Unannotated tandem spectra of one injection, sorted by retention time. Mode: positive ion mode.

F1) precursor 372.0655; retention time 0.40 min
strong (>30%): 196.0334
medium (5-30%): 135.0032 197.0365 220.9996 372.0630
weak (<5%): 104.9931 116.9928 131.0074 132.9839 133.9858 174.9919 191.0302 192.0276 200.0337 202.9968 238.0461

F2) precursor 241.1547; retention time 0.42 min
strong (>30%): 241.1517
medium (5-30%): 116.0718 196.0948
weak (<5%): 98.9742 197.1036 211.1072

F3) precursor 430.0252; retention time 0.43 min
strong (>30%): 196.0340 372.0648
medium (5-30%): 116.9919 135.0029 191.0363 197.0341 221.0021 373.0661
weak (<5%): 144.9883 148.9851 187.0038 191.0766 193.0436 213.9992 220.9699

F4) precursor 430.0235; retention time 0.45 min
strong (>30%): 196.0341 221.0034 372.0639
medium (5-30%): 104.9921 116.9899 135.0028 197.0351 373.0749
weak (<5%): 112.0858 114.0649 119.0081 120.9856 147.0445 159.0018 222.0056 228.0085 236.0286 374.0639

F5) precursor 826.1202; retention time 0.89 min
strong (>30%): 188.0698 622.0243
medium (5-30%): 146.0611 189.0740 205.0944 621.9504 623.0291 644.0086
weak (<5%): 557.9951 621.8658 622.9153

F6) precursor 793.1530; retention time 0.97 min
strong (>30%): 154.1217 172.1326
medium (5-30%): 137.0948 173.1366
weak (<5%): 119.0825 155.1246 622.0211

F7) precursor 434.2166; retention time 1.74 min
strong (>30%): 258.1847 434.2153
medium (5-30%): 199.1123 201.1279 259.1877
weak (<5%): 133.0651 200.1130 202.1308 260.1914

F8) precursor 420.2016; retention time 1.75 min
strong (>30%): 199.1089 201.1263 244.1703 420.2005
medium (5-30%): 200.1138 202.1284 215.1449 227.1466 244.1383 245.1733
weak (<5%): 141.0129 158.0709 185.0985

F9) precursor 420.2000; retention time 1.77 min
strong (>30%): 199.1123 201.1249 244.1688 420.2055
medium (5-30%): 133.0635 201.0954 202.1308 227.1395 245.1755 277.0871 313.2108
weak (<5%): 134.0708 202.9106 203.1309 244.1276

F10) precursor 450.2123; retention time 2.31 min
strong (>30%): 274.1795 450.2106
medium (5-30%): 215.1080 217.1236 275.1819
weak (<5%): 200.1221 201.1243 216.1129 274.1373

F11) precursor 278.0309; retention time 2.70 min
strong (>30%): 125.0043 126.0119 156.0165 160.0180 183.0348
medium (5-30%): 112.0382 132.0230 138.0246 140.0155 141.0001 152.0153 165.0118 169.0228 182.0246 210.0204 211.0217 224.9917 225.9978

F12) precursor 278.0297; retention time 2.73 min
strong (>30%): 125.0036 126.0112 160.0165 183.0336
medium (5-30%): 112.0388 132.0199 138.0179 140.0197 140.9998 152.0166 156.0148 157.0192 165.0145 182.0242 210.0222 211.0224 224.9892 225.9962

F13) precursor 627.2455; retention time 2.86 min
strong (>30%): 451.2153 452.2154
medium (5-30%): 393.2072 453.2237 624.0383 627.2449
weak (<5%): 292.9295 307.0030 395.9769 399.4753 415.9938 451.1098 479.0132 479.9909 542.0245 623.9095 625.0380

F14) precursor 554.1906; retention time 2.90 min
strong (>30%): 106.0630 167.0233 174.0551 175.0829 307.1069 324.1344
medium (5-30%): 99.0891 115.0839 125.0018 128.0503 140.0133 143.0785 147.0883 156.0198 160.0400 189.0665 191.0819 279.1129

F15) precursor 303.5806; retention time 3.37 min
strong (>30%): 114.0362 160.0416 189.0546 207.0645
medium (5-30%): 106.0644 115.0846 153.0338 161.0475 171.0415 178.0011 188.0716 199.0403 201.0532 217.0482 229.0261 230.0170 247.0398 265.0515

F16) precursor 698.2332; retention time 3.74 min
strong (>30%): 143.0809 160.0427 333.0895 376.0952
medium (5-30%): 132.0431 144.0839 201.0650 259.0706 274.1167 287.0845 334.0920 350.1162 361.1029 377.0982 538.1487 539.1514
weak (<5%): 161.0462 173.0717

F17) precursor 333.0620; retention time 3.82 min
strong (>30%): 226.0723 241.0960
medium (5-30%): 198.0804 212.0952 213.1030 214.1025 225.0661 227.0760 227.1180 229.0957 240.0879 242.1006 255.1111 283.1069 284.1111
weak (<5%): 185.1121 197.0704 199.0845

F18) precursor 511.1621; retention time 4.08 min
strong (>30%): 293.0702
medium (5-30%): 193.0519 211.0640 275.0591 294.0749 311.0820
weak (<5%): 175.0410 249.0786 263.0310 265.0793 267.0878 276.0655 281.0826 295.0693 299.1390 300.1440 312.0869 316.0846

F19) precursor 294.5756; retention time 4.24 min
strong (>30%): 143.0821 199.0390 217.0499
medium (5-30%): 114.0370 115.0478 118.0634 144.0807 156.0597 160.0430 181.0296 185.0948 189.0529 190.0206 200.0406 207.0623 218.0554 226.0377 235.0640

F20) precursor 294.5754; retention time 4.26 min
strong (>30%): 143.0802 217.0509
medium (5-30%): 107.0619 114.0393 115.0887 127.0479 130.0621 146.0561 158.0762 159.0728 173.0729 181.0303 185.0933 189.0543 199.0380 235.0678 246.0506 250.0417

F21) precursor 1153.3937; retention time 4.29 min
strong (>30%): 526.2281 604.2048
medium (5-30%): 373.1443 445.1720 527.2292 605.2072 606.2072
weak (<5%): 165.0622 223.0648 446.1672 526.1500 528.2193 560.2238 561.2153 599.2848 600.3010 601.2959 605.1408

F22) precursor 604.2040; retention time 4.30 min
strong (>30%): 445.1685 526.2266 527.2292
medium (5-30%): 165.0643 197.0910 223.0697 326.1469 328.1255 352.1262 356.1179 373.1479 374.1553 446.1720 494.2006 495.2029 528.2331 560.2159 604.2036

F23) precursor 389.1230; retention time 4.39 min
strong (>30%): 185.0958
medium (5-30%): 154.0778 170.0696 186.0978
weak (<5%): 108.0824 113.0223 141.0209 149.0164 179.0881 191.0654 197.0938 212.0856 220.9624 221.1093 265.1331

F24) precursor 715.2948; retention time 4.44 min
strong (>30%): 337.1154 369.1409
medium (5-30%): 338.1187 370.1440
weak (<5%): 339.1227 371.1372

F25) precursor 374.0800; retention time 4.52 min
strong (>30%): 159.0548
medium (5-30%): 104.0488 114.0363 117.0527 160.0441 176.0792 215.0439 243.0457
weak (<5%): 105.0517 116.0513 133.1040 137.0686 142.0276 148.0561 174.0611 187.0491 216.0247 339.1361

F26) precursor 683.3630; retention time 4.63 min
strong (>30%): 194.1165 266.1023 303.1692
medium (5-30%): 126.0919 204.1026 220.0952 248.0935 267.1053 304.1732 319.2013 329.1855 345.1779 391.1899
weak (<5%): 168.1034 192.1019 205.1030 293.1840 320.2053

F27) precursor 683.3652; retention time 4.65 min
strong (>30%): 194.1174 266.1019
medium (5-30%): 192.0987 204.1029 220.0955 222.1104 248.0949 267.1078 293.1844 303.1707 319.1910 391.1817 470.2642
weak (<5%): 195.1176 205.1009 315.0957 329.1795 622.0337

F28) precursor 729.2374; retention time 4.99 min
strong (>30%): 323.0790 517.1525
medium (5-30%): 269.0475 278.0404 324.0818 499.1415 500.1440 518.1550 519.1553
weak (<5%): 260.0346 275.0547 277.0716 287.0571 305.0659 307.0485 341.0916 540.1685 541.1715

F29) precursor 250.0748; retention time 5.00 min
strong (>30%): 170.0722 185.0946 186.0998
medium (5-30%): 115.0524 142.0752 143.0837 152.0616 153.0712 154.0779 155.0871 158.0722 169.0647 171.0763
weak (<5%): 128.0611 129.0688 143.0473 159.0770 181.0778

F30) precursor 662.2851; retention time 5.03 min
strong (>30%): 143.0809 160.0425 350.1153
medium (5-30%): 114.0384 128.0537 132.0442 174.0567 201.0659 218.0935 259.0724 274.1177 304.1059 307.1047 333.0895 348.1058 351.1170 376.0940 394.1019

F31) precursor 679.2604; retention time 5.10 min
strong (>30%): 315.1349 329.1119
medium (5-30%): 115.0383 187.0838 188.0694 205.0963 232.0818 233.0916 269.0850 287.1421 297.0819 305.1122 316.1336 330.1157 347.1187 457.1673 520.2354 538.2546

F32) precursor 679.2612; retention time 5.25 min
strong (>30%): 315.1339 329.1130
medium (5-30%): 115.0371 188.0707 205.0975 215.0809 233.0918 269.0923 297.0851 313.1544 315.0953 330.1152 347.1238 425.1355 457.1561 458.1848 583.2477
weak (<5%): 162.0605

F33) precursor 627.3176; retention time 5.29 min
strong (>30%): 299.1391 313.1538 314.1562 327.1711 610.2896 624.0378
medium (5-30%): 225.1039 236.1073 239.1160 267.1157 296.1312 300.1436 310.1460 315.1664 328.1726 578.2615 611.2992 627.3173

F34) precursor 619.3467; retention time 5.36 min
strong (>30%): 202.0838 315.1686 477.9926 540.0082
medium (5-30%): 148.0729 203.0878 289.9443 316.1715 327.1701 331.9560 351.9587 393.9731 413.9767 415.9749 455.9907 475.9973 558.0182 619.3557

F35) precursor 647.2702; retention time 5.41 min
strong (>30%): 299.1385 313.1531
medium (5-30%): 148.0778 190.0871 299.0980 300.1413 314.1651 326.1248 331.1263 359.1586 441.1640 443.1752
weak (<5%): 162.0930 255.1124 285.1182 327.1360 341.1490 526.2451

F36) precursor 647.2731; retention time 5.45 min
strong (>30%): 299.1398
medium (5-30%): 110.0688 148.0777 235.1174 253.1293 255.1102 257.1252 283.0991 285.1300 300.1469 301.1167 313.1546 315.1332 318.1214 327.1328 413.1695 443.1824 647.2712

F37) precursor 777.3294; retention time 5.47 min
strong (>30%): 313.1545
medium (5-30%): 314.1583 398.2401 399.2455 475.1712 477.1848
weak (<5%): 120.0784 241.1344 299.1375 301.1497 315.1660 400.2440 457.1620 458.1715 459.1784 476.1676 478.1933 777.3362

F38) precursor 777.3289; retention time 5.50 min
strong (>30%): 313.1544
medium (5-30%): 314.1582 475.1725 477.1881
weak (<5%): 241.1364 281.1239 299.1395 301.1569 315.1606 398.2409 399.2449 447.1761 457.1613 476.1735 478.1924 775.3208

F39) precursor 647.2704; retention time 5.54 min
strong (>30%): 313.1542
medium (5-30%): 190.0851 255.1107 299.1031 299.1408 300.1457 314.1583 315.1322 341.1475 441.1675 442.1668 443.1860 647.2704
weak (<5%): 205.0961 271.1096 301.1243 340.1431 413.1615

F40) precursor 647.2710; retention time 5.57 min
strong (>30%): 299.1381
medium (5-30%): 190.0867 205.0956 255.1129 285.1214 286.1297 300.1411 301.1176 313.1526 327.1325 329.1479 413.1711 441.1660 443.1804 647.2709
weak (<5%): 271.1433 283.1062 331.1271

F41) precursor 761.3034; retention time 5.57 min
strong (>30%): 184.0737 299.1400 475.1714 476.1750
medium (5-30%): 120.0814 207.1110 235.1095 241.1317 300.1400 313.1517 457.1631 458.1636 477.1843
weak (<5%): 185.0757 226.1120 301.1452 475.0808 593.1714

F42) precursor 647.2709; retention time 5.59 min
strong (>30%): 299.1388
medium (5-30%): 190.0866 205.0971 255.1127 286.1304 300.1421 301.1192 327.1337 441.1651 443.1801 647.2714
weak (<5%): 115.0385 271.1076 271.1438 285.1228 329.1489 331.1291 413.1704

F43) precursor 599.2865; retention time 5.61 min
strong (>30%): 180.1004 297.1216 311.1361 313.1497 597.2723
medium (5-30%): 181.0942 227.1198 267.1195 271.1342 279.0990 285.1118 297.0800 298.1220 299.1364 312.1434 314.1550 465.2213 538.2409

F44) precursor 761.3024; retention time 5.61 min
strong (>30%): 184.0740 299.1396 475.1713 476.1779 477.1851
medium (5-30%): 120.0765 129.1002 136.0765 159.0916 185.0730 201.1285 207.1117 241.1344 300.1349 301.1410 355.1007 458.1647 478.1867

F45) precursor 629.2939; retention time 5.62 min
strong (>30%): 313.1540
medium (5-30%): 227.1167 243.1097 271.1102 271.1470 285.1203 299.1392 311.1390 312.1409 314.1196 314.1581 315.1634 317.1555 329.1866 595.2503 613.2699 614.2793 627.3166

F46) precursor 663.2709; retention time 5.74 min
strong (>30%): 299.1396
medium (5-30%): 184.0728 225.1048 255.1078 283.1159 285.1258 287.1382 300.1397 301.1125 301.1527 313.1591 317.1152 326.1195 327.1723 340.1303 442.1708 622.0221 661.2849

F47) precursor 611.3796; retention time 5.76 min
strong (>30%): 180.1008 194.1173
medium (5-30%): 181.1026 195.1195 297.1237 299.1382 301.1551 311.1384 313.1538
weak (<5%): 126.0917 225.1012 253.1348 255.2106 281.1295 284.1184 300.1476 312.1374 319.2003

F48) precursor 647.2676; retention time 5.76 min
strong (>30%): 255.1162 299.1401 313.1564 647.2753
medium (5-30%): 190.0826 205.0954 229.0911 300.1465 311.0966 314.1592 315.1358 317.1139 327.1360 339.1276 351.1423 441.1620 443.1928 524.2490

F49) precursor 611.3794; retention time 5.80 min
strong (>30%): 180.1004 194.1168
medium (5-30%): 180.0625 181.1142 195.1217 196.1267 253.1334 281.1238 285.1159 297.1225 298.1295 301.1534 311.1404 312.1496 313.1220 313.1537 317.1409 597.2707

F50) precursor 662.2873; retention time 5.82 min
strong (>30%): 299.1366 313.1520
medium (5-30%): 184.0708 205.0974 255.1164 300.1443 301.1161 302.1224 314.1551 315.1305 327.1387 328.1352 329.1499 330.1593 455.1880 457.1963 515.2232 662.2884

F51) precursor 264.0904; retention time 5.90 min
strong (>30%): 185.0952
medium (5-30%): 153.0679 154.0794 155.0818 170.0714 171.0757 186.0979
weak (<5%): 115.0273 129.0707 142.0742 146.0580 152.0622 155.0466 156.0571 158.0749 169.0616 172.0812 181.0718

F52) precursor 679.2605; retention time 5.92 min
strong (>30%): 188.0715 233.0925 301.1558 315.0988 329.1465
medium (5-30%): 187.0856 205.0965 232.0876 269.1277 284.1232 297.1242 313.1538 315.1368 330.1527 333.1093 511.1920 543.2273 601.2333

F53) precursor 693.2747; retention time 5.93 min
strong (>30%): 329.1150 329.1485
medium (5-30%): 115.0372 161.0711 188.0701 228.1261 233.0934 269.0894 269.1299 297.0814 297.1243 301.1157 301.1570 305.1106 330.1130 330.1528
weak (<5%): 205.0988 471.1762

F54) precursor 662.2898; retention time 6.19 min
strong (>30%): 313.1539
medium (5-30%): 190.0860 205.0965 255.1130 300.1446 314.1572 315.1348 341.1493 455.1802 457.1961 662.2920
weak (<5%): 283.1086 299.1361 329.1483 331.1277 427.1873 456.1833 458.1990

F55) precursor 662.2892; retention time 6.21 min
strong (>30%): 313.1541
medium (5-30%): 190.0876 205.0960 255.1112 300.1465 314.1581 315.1357 341.1495 427.1847 455.1798 457.1955 662.2892
weak (<5%): 283.1088 299.1381 329.1505 340.1386 423.1547 456.1828

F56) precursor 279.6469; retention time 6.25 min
strong (>30%): 124.9985 184.0730 190.9617 216.9787
medium (5-30%): 86.0965 98.9854 104.1051 110.9769 136.9305 146.9935 154.9423 162.9452 165.0033 172.9494 180.9581 185.0748 198.9668 240.1000

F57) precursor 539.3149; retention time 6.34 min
strong (>30%): 104.1064 483.2486
medium (5-30%): 146.9814 184.0728 216.9793 240.0988 337.2063 337.2731 473.1978 484.2514 502.3290
weak (<5%): 86.0957 163.0162 254.9945 439.2223 455.1881 502.2672 503.3307

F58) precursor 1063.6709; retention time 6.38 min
strong (>30%): 104.1062 184.0721 483.2501 520.3381 542.3223 544.3391
medium (5-30%): 484.2521 521.3435 526.3314 543.3243 545.3421 546.3495 1063.6698
weak (<5%): 185.0731 502.3316 522.3522 566.3233 1061.6591

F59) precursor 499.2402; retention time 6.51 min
strong (>30%): 184.0729 338.1548 380.2018 406.1816
medium (5-30%): 104.1073 124.9988 185.0761 238.1015 306.1282 320.1439 339.1571 346.1235 381.2064 407.1831
weak (<5%): 86.0964 239.1034 321.1454 337.1535

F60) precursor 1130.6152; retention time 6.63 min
strong (>30%): 184.0730 459.2488 518.3222 522.3560
medium (5-30%): 104.1062 460.2529 519.3244 520.3361
weak (<5%): 146.9807 185.0784 461.2565 504.3496 518.2037 521.3362 523.3561 544.3476 635.2891 1130.6139

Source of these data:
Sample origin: Homo sapiens
Mass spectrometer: maXis
Material: plasma
Title: S aureus infection biomarkers
